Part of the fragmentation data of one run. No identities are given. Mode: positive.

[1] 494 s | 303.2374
  107.092,800
  109.100,800
  137.131,983
  147.117,733
  191.021,916
  198.789,1000
  209.173,900
  219.123,783
  226.853,967
  245.073,783
  259.202,767
  263.234,850
  285.852,850
  301.130,883

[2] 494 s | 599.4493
  170.986,107
  220.859,94
  226.961,91
  283.111,109
  316.197,92
  319.195,862
  320.199,219
  320.232,121
  327.316,123
  331.157,98
  337.204,1000
  338.206,306
  339.199,98
  428.233,94

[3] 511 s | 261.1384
  125.131,984
  133.103,920
  133.986,635
  136.096,699
  137.134,603
  192.174,730
  230.895,1000
  244.973,762
  245.094,556
  251.102,794
  257.884,699
  259.074,762

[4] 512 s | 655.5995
  158.960,60
  234.750,62
  339.181,58
  339.286,1000
  340.289,391
  345.138,52
  351.219,107
  355.205,55
  453.723,57
  487.199,52
  571.162,55
  582.366,59
  608.207,59
  653.440,52

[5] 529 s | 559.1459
  172.117,525
  173.076,596
  174.057,565
  225.068,525
  302.215,606
  304.082,616
  357.069,878
  372.100,757
  373.102,950
  374.098,1000
  489.335,535
  494.109,626
  524.118,546
  557.551,535

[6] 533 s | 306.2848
  95.084,153
  107.886,157
  113.977,173
  159.104,187
  173.084,160
  205.763,150
  218.909,130
  254.883,150
  263.899,140
  272.882,127
  273.888,123
  284.022,183
  288.306,167
  304.301,1000

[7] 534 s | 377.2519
  163.103,685
  220.933,603
  226.952,658
  251.086,603
  251.190,644
  266.056,699
  313.197,616
  333.283,740
  341.298,548
  370.128,548
  374.296,794
  375.086,1000
  375.117,603
  375.325,685

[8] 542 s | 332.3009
  105.067,793
  149.137,897
  178.941,931
  182.890,983
  230.901,931
  240.243,672
  262.918,983
  265.959,759
  276.241,1000
  308.857,655

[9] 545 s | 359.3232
  95.084,97
  123.116,100
  131.004,59
  137.131,73
  207.210,61
  230.786,60
  250.251,71
  267.268,583
  268.271,192
  277.187,62
  285.279,166
  286.290,99
  341.305,1000
  342.305,157

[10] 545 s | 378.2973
  101.067,445
  131.000,500
  169.888,609
  199.022,464
  255.147,509
  268.280,573
  307.788,591
  339.182,527
  341.303,900
  342.244,1000
  342.308,536
  343.304,482
  359.252,473
  360.313,882

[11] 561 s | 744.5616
  184.071,129
  216.923,166
  281.934,122
  287.132,131
  301.065,111
  382.300,111
  385.108,116
  385.235,1000
  386.235,389
  387.243,131
  469.925,103
  701.408,105
  702.863,100
  742.478,172

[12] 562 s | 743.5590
  135.974,69
  143.913,77
  164.147,73
  226.948,66
  287.123,78
  326.137,104
  381.295,231
  382.295,290
  385.233,1000
  386.236,103
  472.910,76
  492.827,78
  741.015,72
  741.468,120

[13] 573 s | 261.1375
  111.117,546
  131.004,371
  149.013,417
  177.984,426
  187.060,472
  199.836,482
  211.111,500
  217.146,454
  245.893,426
  259.082,1000
  259.111,389
  259.147,343
  259.186,435

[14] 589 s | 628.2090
  207.039,311
  223.063,681
  225.045,354
  225.066,240
  267.003,384
  297.084,226
  299.062,408
  355.073,492
  356.070,230
  357.072,197
  371.099,1000
  372.105,342
  373.102,521
  445.118,282

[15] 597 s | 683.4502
  126.063,953
  225.047,1000
  271.165,797
  355.261,781
  376.119,922
  393.208,719
  409.847,734
  411.887,891
  450.846,703
  463.299,750
  465.220,719
  469.309,766
  546.929,938
  680.930,984

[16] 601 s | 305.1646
  122.094,591
  129.986,636
  181.231,670
  204.888,534
  216.903,659
  221.107,534
  246.983,716
  254.045,534
  255.885,557
  275.880,591
  277.174,579
  293.869,613
  303.100,1000
  303.232,591

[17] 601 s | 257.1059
  97.110,845
  137.134,676
  148.096,662
  156.009,535
  166.074,817
  177.109,648
  183.090,634
  213.919,662
  225.910,704
  233.876,676
  255.125,592
  255.188,521
  255.214,1000

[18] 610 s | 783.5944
  146.067,65
  158.964,73
  184.076,156
  226.953,135
  277.187,64
  301.136,83
  302.151,91
  393.296,1000
  394.299,252
  395.309,85
  413.267,508
  414.268,178
  617.377,68
  780.009,65

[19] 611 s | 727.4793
  158.960,1000
  197.121,517
  226.945,474
  228.128,474
  252.880,579
  371.150,491
  386.229,491
  391.911,500
  393.300,807
  430.364,482
  430.930,491
  457.872,482
  659.368,570
  725.045,500

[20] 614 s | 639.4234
  226.955,729
  237.094,714
  237.870,686
  245.110,814
  249.889,929
  284.270,900
  301.140,1000
  360.326,786
  378.839,686
  427.290,914
  459.333,743
  471.207,786
  550.755,686
  553.303,828

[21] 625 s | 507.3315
  226.958,114
  241.044,159
  288.161,79
  306.306,83
  333.722,82
  352.899,93
  360.360,91
  381.921,87
  388.853,88
  433.747,91
  437.231,193
  481.005,82
  497.329,105
  507.325,1000

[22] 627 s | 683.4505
  133.986,448
  208.954,495
  233.934,476
  256.053,505
  263.121,467
  310.912,448
  327.737,486
  379.925,514
  414.852,467
  496.799,467
  599.237,552
  613.334,648
  645.546,514
  681.417,1000

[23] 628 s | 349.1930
  155.845,750
  161.079,938
  181.009,843
  203.103,813
  216.923,797
  223.129,781
  225.142,687
  251.145,922
  267.866,953
  272.181,1000
  275.110,734
  281.870,828
  333.278,859
  347.233,734

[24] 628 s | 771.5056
  158.963,651
  225.029,314
  226.952,1000
  294.937,303
  358.233,309
  362.923,840
  368.105,383
  430.907,434
  447.397,331
  487.778,320
  498.898,965
  635.865,309
  646.845,337
  767.537,349

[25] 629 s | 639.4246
  126.081,723
  194.978,819
  239.976,699
  301.213,651
  337.132,699
  401.927,759
  422.190,771
  432.918,687
  469.296,675
  537.631,771
  569.309,796
  613.986,819
  620.649,759
  637.378,1000

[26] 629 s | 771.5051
  226.916,215
  226.952,1000
  239.967,218
  256.910,222
  362.930,372
  430.923,379
  498.894,372
  510.912,222
  566.888,341
  601.426,222
  634.882,303
  705.407,230
  726.143,211
  768.528,303

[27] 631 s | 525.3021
  184.887,600
  209.041,546
  243.143,445
  252.876,518
  276.158,555
  287.209,509
  320.873,991
  327.201,1000
  369.887,482
  391.880,445
  410.987,491
  455.262,555
  522.325,909
  523.291,655

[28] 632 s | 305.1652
  136.854,323
  151.972,413
  170.997,323
  171.098,355
  191.136,323
  212.243,355
  231.025,387
  238.902,316
  264.973,348
  301.268,361
  301.987,394
  302.132,323
  303.107,897
  303.136,1000

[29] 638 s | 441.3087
  111.947,858
  128.958,688
  191.147,741
  249.173,896
  272.927,948
  281.249,858
  315.104,702
  333.660,728
  383.699,805
  393.212,754
  402.329,688
  425.343,1000
  438.237,935
  439.446,754

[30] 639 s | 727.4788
  208.957,181
  252.881,159
  306.139,169
  307.188,188
  325.250,159
  328.934,169
  388.896,188
  393.954,166
  453.881,178
  650.489,162
  723.144,277
  723.508,280
  724.142,631
  725.146,1000

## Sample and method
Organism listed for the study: Homo sapiens
Instrument: maXis
Preparation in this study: Samples extracted with ethyl acetate or methanol; analysed by LC-MS/MS on a maXis qTOF instrument.
Clinical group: cystic fibrosis
Extract: ethyl acetate
Title: Lung cysticFibrosis tandemMS
